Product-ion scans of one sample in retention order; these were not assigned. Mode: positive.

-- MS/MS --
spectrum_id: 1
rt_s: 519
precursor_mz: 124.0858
m/z  I(rel)
124.087  1000
124.028  159
123.090  131
123.962  90
124.053  52

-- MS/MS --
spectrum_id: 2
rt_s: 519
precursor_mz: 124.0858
m/z  I(rel)
124.087  1000
97.076  110

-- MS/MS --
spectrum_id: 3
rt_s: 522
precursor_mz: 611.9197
m/z  I(rel)
611.923  1000
173.153  209
335.116  155
215.164  138
115.111  130
209.039  130
356.083  130
600.460  126
214.160  113
339.237  113
600.426  113
289.234  109
504.369  109
608.944  109
222.077  105
465.350  105
544.379  105
443.291  100
537.851  100
430.281  96
564.376  96
382.819  92
185.121  88
609.512  88
429.270  84

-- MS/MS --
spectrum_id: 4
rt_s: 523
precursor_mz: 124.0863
m/z  I(rel)
124.086  1000
124.038  237
123.068  133
124.057  112

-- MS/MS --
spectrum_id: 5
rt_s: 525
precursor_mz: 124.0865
m/z  I(rel)
124.086  1000
122.485  64

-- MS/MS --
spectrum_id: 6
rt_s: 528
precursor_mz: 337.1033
m/z  I(rel)
337.105  1000
335.182  120
173.084  99
291.258  83
191.941  70
248.993  70

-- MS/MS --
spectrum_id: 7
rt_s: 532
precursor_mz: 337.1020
m/z  I(rel)
337.106  1000
296.348  176
243.866  141
315.072  137
302.803  132
161.083  127
107.964  122
196.863  122
254.249  122
291.255  117
316.140  112
281.175  93
310.900  78
335.218  78
99.912  68
181.057  68
169.029  29

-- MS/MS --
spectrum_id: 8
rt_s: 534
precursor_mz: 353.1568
m/z  I(rel)
353.159  1000
285.025  190
307.252  190
351.213  158
254.148  139
208.029  133
237.066  127
251.997  127
351.308  120
299.124  95
349.995  70
250.214  38

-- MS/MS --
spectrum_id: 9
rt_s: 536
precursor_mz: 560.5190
m/z  I(rel)
560.517  1000
233.185  500
184.896  457
151.148  443
157.127  443
224.870  443
208.909  400
467.303  386
191.899  371
223.005  371
284.296  357
115.113  328
558.897  328
343.280  286
307.102  257
344.765  257
515.771  257
539.419  257
337.099  228
439.084  228
558.488  228
556.912  200

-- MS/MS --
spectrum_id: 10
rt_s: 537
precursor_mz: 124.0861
m/z  I(rel)
124.085  1000
123.093  154
124.145  78
124.113  66
123.068  59

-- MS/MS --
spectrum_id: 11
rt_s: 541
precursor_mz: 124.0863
m/z  I(rel)
124.087  1000
123.092  215

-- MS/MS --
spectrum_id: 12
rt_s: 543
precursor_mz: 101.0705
m/z  I(rel)
101.072  1000

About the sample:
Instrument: maXis
Method: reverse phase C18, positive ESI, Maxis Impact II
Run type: blank
Project: Lululemon clothes study
Keywords: clothes, beauty
